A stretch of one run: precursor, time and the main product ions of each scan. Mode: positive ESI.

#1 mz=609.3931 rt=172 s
strong (>30%): 359.1964 484.2801 485.2843
medium (5-30%): 180.1015 358.1873 360.2034 482.1534 486.2848
weak (<5%): 126.0908 166.0870 168.1023 181.1031 303.1692 330.1019

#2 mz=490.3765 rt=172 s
strong (>30%): 273.2208 412.3199
medium (5-30%): 135.0798 147.0799 149.0947 161.1325 255.2110 256.2145 274.2250 383.2932 395.2930 413.3217 443.3143 444.3180

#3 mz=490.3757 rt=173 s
strong (>30%): 161.1323 255.2115 273.2218
medium (5-30%): 135.0797 147.0799 149.0959 159.1170 256.2162 274.2255 383.2972 395.2947 412.3214 413.3232 443.3150

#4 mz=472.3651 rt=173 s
strong (>30%): 135.0796 161.1310 255.2133 273.2217
medium (5-30%): 145.1020 147.1158 149.0969 159.1139 162.1357 163.1062 256.2149 274.2259 412.3216 443.3145

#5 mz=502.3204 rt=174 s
strong (>30%): 382.3469
medium (5-30%): 383.3500
weak (<5%): 130.0606 135.0439 147.0837 166.0490 168.1026 180.0971 189.0525 219.1003 345.1450 346.1469 377.1579 384.3520

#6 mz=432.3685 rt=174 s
strong (>30%): 414.3368
medium (5-30%): 112.0750 161.1329 255.2114 273.2225 415.3402
weak (<5%): 416.3429

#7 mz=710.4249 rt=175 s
strong (>30%): 460.2208 585.3071 586.3085
medium (5-30%): 120.0799 237.1131 293.1345 458.2681 459.2144 461.2375 583.2861 583.3586 584.2972 584.3599 708.3896

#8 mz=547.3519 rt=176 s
strong (>30%): 299.1755 300.1806 301.1907 424.2589 426.2750
medium (5-30%): 422.2474 423.2505 425.2636 427.2803
weak (<5%): 166.0865 298.1682 302.1925

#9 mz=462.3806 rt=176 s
strong (>30%): 161.1332 165.0898 255.2104 273.2241 412.3199 413.3081
medium (5-30%): 140.1071 159.1192 217.1241 251.1809 256.2129 274.2255 373.2794 430.3380

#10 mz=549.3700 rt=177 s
strong (>30%): 299.1755 300.1831 301.1908 424.2595 425.2636 426.2744
medium (5-30%): 302.1946 427.2783
weak (<5%): 136.1113 166.0863 180.1021 257.1650 428.2779

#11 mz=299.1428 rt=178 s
strong (>30%): 107.0486 133.0632 145.0644
medium (5-30%): 105.0705 134.0688 159.0813 245.0975 248.0800
weak (<5%): 108.0512 121.0632 149.0616 227.0771 231.0845 263.1067

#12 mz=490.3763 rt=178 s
strong (>30%): 273.2220 412.3239 430.3308
medium (5-30%): 161.1324 255.2116 256.2149 271.2076 274.2289 383.2928 410.3099 413.3225 428.3151 431.3345 472.3431

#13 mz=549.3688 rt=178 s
strong (>30%): 299.1761 300.1833
medium (5-30%): 301.1871 424.2598 425.2671 426.2712
weak (<5%): 302.1902

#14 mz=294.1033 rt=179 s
strong (>30%): 149.0156 151.0136 220.0524
medium (5-30%): 141.0538 142.0412 150.0214 156.0793 157.0882 177.0073 184.0750 185.0815 192.0615 221.0570 222.0484

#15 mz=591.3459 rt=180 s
strong (>30%): 299.1394 466.2335 467.2365
medium (5-30%): 300.1421 464.2183 468.2419
weak (<5%): 406.2117 465.2229

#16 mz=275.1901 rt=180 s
strong (>30%): 136.0776 198.1148 211.1248 212.1319 225.1387 226.1472 227.1546 239.1582 241.1714
medium (5-30%): 110.0633 197.1055 240.1627 242.1720 271.1461

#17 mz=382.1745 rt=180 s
strong (>30%): 182.0493 250.1130
medium (5-30%): 134.0456 183.0554 194.0477 196.0515 251.1138
weak (<5%): 109.0643 147.1146 163.1209 180.1017 184.0484 276.0791 313.1989

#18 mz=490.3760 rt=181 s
strong (>30%): 273.2216 383.2950 412.3211 430.3314
medium (5-30%): 121.0643 161.0957 161.1323 165.0906 255.2114 274.2252 384.2983 413.3246 431.3351 472.3425

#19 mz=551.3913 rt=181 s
strong (>30%): 300.1831 301.1909 426.2752
medium (5-30%): 299.1759 302.1945 427.2787 549.3435
weak (<5%): 424.2595 425.2664 428.2815

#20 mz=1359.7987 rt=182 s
strong (>30%): 201.1643 235.1325 391.2995 437.3043 438.3069 453.3027 455.3173 481.2968
medium (5-30%): 155.0685 187.1480 189.1621 191.1799 203.1795 435.2905

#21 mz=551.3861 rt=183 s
strong (>30%): 301.1914 426.2753
medium (5-30%): 300.1838 302.1951 427.2784
weak (<5%): 126.0905 166.0865 180.1024 299.1763 428.2821

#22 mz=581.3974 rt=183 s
strong (>30%): 299.1782 300.1822 422.2437 423.2467 424.2601 425.2669 549.3439
medium (5-30%): 257.1651 285.1625 408.2224 547.3232 548.3239 550.3462 579.3492

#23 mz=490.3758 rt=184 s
strong (>30%): 273.2216 412.3210 430.3315
medium (5-30%): 121.0641 161.0961 161.1323 165.0909 255.2111 274.2248 383.2943 384.2981 413.3234 431.3350 472.3422

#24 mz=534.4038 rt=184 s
strong (>30%): 299.2369 456.3471 474.3581 475.3625
medium (5-30%): 178.1224 255.2102 281.2272 300.2426 317.2494 427.3211 428.3240 457.3541 516.3710 517.3753

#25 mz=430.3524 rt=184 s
strong (>30%): 161.1305 255.2103 273.2215 383.2942
medium (5-30%): 121.0640 147.1187 161.0983 165.0944 179.1116 274.2233 289.2195 384.2954 412.3190 414.3355

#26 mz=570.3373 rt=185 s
strong (>30%): 273.2216 383.2939 412.3202 430.3340 490.3530
medium (5-30%): 161.1331 255.2113 274.2256 413.3216 431.3351 472.3404 491.3551 510.2852 511.2930

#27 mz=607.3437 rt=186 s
strong (>30%): 315.0505 464.2160
medium (5-30%): 166.0846 168.1030 180.1045 299.1437 301.1501 316.0519 348.2067 406.2100 421.2376 465.2228 466.2358 589.2990

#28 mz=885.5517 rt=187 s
strong (>30%): 180.1021 343.1673 468.2494 593.3303 594.3390 760.4310 761.4243
medium (5-30%): 129.1047 456.2489 469.2602 581.3389 591.3165 633.3259 883.4726

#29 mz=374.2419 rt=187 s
strong (>30%): 235.1237 249.1396 250.1464
medium (5-30%): 220.1005 221.1071 236.1263 247.9350 251.1502
weak (<5%): 130.0643 206.0943 222.1162 225.0818 229.1662 355.9411

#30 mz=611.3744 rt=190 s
strong (>30%): 150.0914 168.1021 275.1762 293.1854
medium (5-30%): 108.0767 126.0895 166.0843 169.1042 233.1642 294.1876
weak (<5%): 148.0731 151.0928 180.0988 276.1757

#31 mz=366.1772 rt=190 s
strong (>30%): 182.0499
medium (5-30%): 183.0533 194.0504 250.1135
weak (<5%): 134.0441 165.0246 167.0267 194.0251 237.1200 251.1178 286.0817 319.1481 337.2105

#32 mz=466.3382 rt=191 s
strong (>30%): 158.0807 209.1338 213.1640 227.1423 319.2403 337.2517 412.2860
medium (5-30%): 199.1484 211.1484 225.1635 227.1794 229.1534 338.2552 413.2878

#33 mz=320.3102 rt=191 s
strong (>30%): 228.2312
medium (5-30%): 91.0523 189.0654 224.1065 229.2342
weak (<5%): 92.0593 99.0140 136.0734 147.0901 199.9888 212.1507 212.2415 220.0227 240.0290

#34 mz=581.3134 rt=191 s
strong (>30%): 255.1497 271.0966 329.1866 422.2454
medium (5-30%): 133.0628 151.0386 168.1010 289.1060 315.1712 330.1916 423.2460 455.2790 547.3309 579.2614

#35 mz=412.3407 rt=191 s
strong (>30%): 112.0738 124.1099 129.0682 147.1162 157.0998 161.1308 209.0823 255.2100 271.2137 273.2216 396.3300 410.3088
medium (5-30%): 117.0698 394.3029

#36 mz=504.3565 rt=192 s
strong (>30%): 273.2212 444.3103
medium (5-30%): 161.1303 179.0697 192.1000 193.0848 210.1131 255.2110 256.2136 274.2240 415.2827 426.2979 445.3129 486.3178

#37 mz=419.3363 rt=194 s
strong (>30%): 130.0642 244.0955 289.1296
medium (5-30%): 145.0999 168.1009 245.0983 251.1775 290.1337 295.1445 298.1682 317.1572
weak (<5%): 169.0957 187.1482 209.1320

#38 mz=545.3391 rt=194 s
strong (>30%): 420.2295 421.2331
medium (5-30%): 133.0641 180.1002 209.0708 253.1338 298.1705 299.1717 300.1844 303.1682 404.1878 405.1990 406.2169 422.2354

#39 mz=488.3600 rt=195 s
strong (>30%): 161.1318 271.2053 381.2787 410.3042 428.3163
medium (5-30%): 253.1955 272.2086 273.2217 382.2809 411.3073 412.3156 429.3178 430.3293 470.3239

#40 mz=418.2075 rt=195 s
strong (>30%): 130.0652 244.0951 289.1278
medium (5-30%): 98.0977 159.1175 168.1039 169.1034 187.1491 245.0995 253.1941 272.1524 295.1447 298.1656 400.3588

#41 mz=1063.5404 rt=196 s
strong (>30%): 445.2945
medium (5-30%): 145.0468 155.0661 163.0593 295.1002 325.1143 331.2296 427.2823 446.2965 607.3488
weak (<5%): 127.0391 295.2051 332.2249 409.2771

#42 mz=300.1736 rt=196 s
strong (>30%): 141.0695 169.0643
medium (5-30%): 103.0536 115.0523 123.0442 131.0509 138.0922 142.0735 149.0634 170.0697 187.0758 197.0600 215.0715 243.1519

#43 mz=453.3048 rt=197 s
strong (>30%): 119.0852 130.0645 170.1078 180.0975 198.1154 351.2525 375.2495 416.1471 434.1663 451.2672
medium (5-30%): 188.1008 201.1580 323.2034 393.2557

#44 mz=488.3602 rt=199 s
strong (>30%): 271.2059 381.2782 410.3054 428.3156 429.3192
medium (5-30%): 121.0638 161.0962 161.1323 165.0908 272.2091 382.2825 411.3084 430.3253 470.3248

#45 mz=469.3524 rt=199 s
strong (>30%): 119.0845 121.1011 145.1001 147.1175 159.1174 173.1340 175.1457 185.1325 187.1479 199.1472 201.1645 203.1418 213.1645 405.3152

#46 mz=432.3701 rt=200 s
strong (>30%): 414.3365 415.3391
medium (5-30%): 112.0750 140.1077 161.1324 255.2097 273.2212 416.3387
weak (<5%): 107.0849 147.1148 213.1627 256.2122 274.2281 412.3126

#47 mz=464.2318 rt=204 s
strong (>30%): 165.0542 285.1120
medium (5-30%): 123.0449 134.0685 144.0818 153.0529 157.0845 166.0602 170.0996 171.1178 175.1137 180.1022 286.1162 303.1207

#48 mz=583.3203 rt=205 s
strong (>30%): 523.2692 524.2749 565.2805 566.2808
medium (5-30%): 378.1299 422.1600 521.2891 522.2960 523.1993 525.2741 537.2773 558.0231 567.2886 581.2813

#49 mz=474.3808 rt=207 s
strong (>30%): 273.2214 414.3360 415.3410
medium (5-30%): 131.0842 147.1172 149.0955 161.1321 163.1117 255.2116 274.2266 385.3098 386.3145 396.3256 456.3479

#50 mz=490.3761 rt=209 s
strong (>30%): 273.2213 412.3206 430.3315
medium (5-30%): 161.1321 165.0907 178.1226 255.2109 256.2144 274.2248 383.2945 384.2981 413.3235 431.3350 472.3422

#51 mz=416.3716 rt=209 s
strong (>30%): 161.1325 255.2112 273.2217 398.3417
medium (5-30%): 114.0914 126.1277 145.1001 147.1167 159.1165 162.1354 173.1315 256.2159 274.2249 399.3447

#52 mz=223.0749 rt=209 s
strong (>30%): 191.0008 207.0345 209.0107
medium (5-30%): 133.0097 162.9668 169.0369 170.0345 171.0166 192.0017 192.9986 198.9926 208.0336 210.0140 214.9853

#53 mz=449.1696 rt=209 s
strong (>30%): 286.0277 288.0254 337.0226 393.0873
medium (5-30%): 145.1003 163.0134 173.1310 213.1675 255.2144 260.0312 271.2043 289.2096 394.0931 429.3108

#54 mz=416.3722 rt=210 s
strong (>30%): 161.1322 255.2110 273.2215 398.3423
medium (5-30%): 114.0910 126.1276 145.1015 147.1168 159.1174 162.1363 173.1320 256.2140 274.2258 399.3442

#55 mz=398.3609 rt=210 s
strong (>30%): 98.0958

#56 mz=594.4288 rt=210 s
strong (>30%): 180.1019 304.1412 306.1522
medium (5-30%): 84.0787 107.0848 109.1006 144.1036 147.1188 307.1598 323.1625 343.1537 345.1797 470.2701 581.2841

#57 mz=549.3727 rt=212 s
strong (>30%): 257.1647 299.1755 300.1847 424.2596 425.2661
medium (5-30%): 187.1239 245.1654 258.1676 285.1598 301.1877 406.2482 547.3619
weak (<5%): 424.2100 426.2675

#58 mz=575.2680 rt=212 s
strong (>30%): 330.0953 450.1565
medium (5-30%): 191.0351 283.0617 285.0745 312.0626 329.0883 331.1025 332.0908 449.1419 451.1595 453.1586 464.2129 474.1931

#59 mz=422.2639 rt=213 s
strong (>30%): 130.0644 168.1018 180.1019
medium (5-30%): 108.0795 131.0677 293.1859
weak (<5%): 150.0904 169.1056 181.1058 286.0271

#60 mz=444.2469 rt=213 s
strong (>30%): 148.0721 202.0828 315.1670
medium (5-30%): 107.0850 133.0695 133.0894 150.0919 161.1319 203.0876 316.1743 319.1460 327.1685 441.3012 442.3696

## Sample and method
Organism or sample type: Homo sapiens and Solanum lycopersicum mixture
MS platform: maXis
Material: mixture of human serum (NIST SRM 1950), human fecal extracts and tomato seedling extract
Serum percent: 0
Extract: 70/30 methanol/water, SPE Oasis HLB
Dataset: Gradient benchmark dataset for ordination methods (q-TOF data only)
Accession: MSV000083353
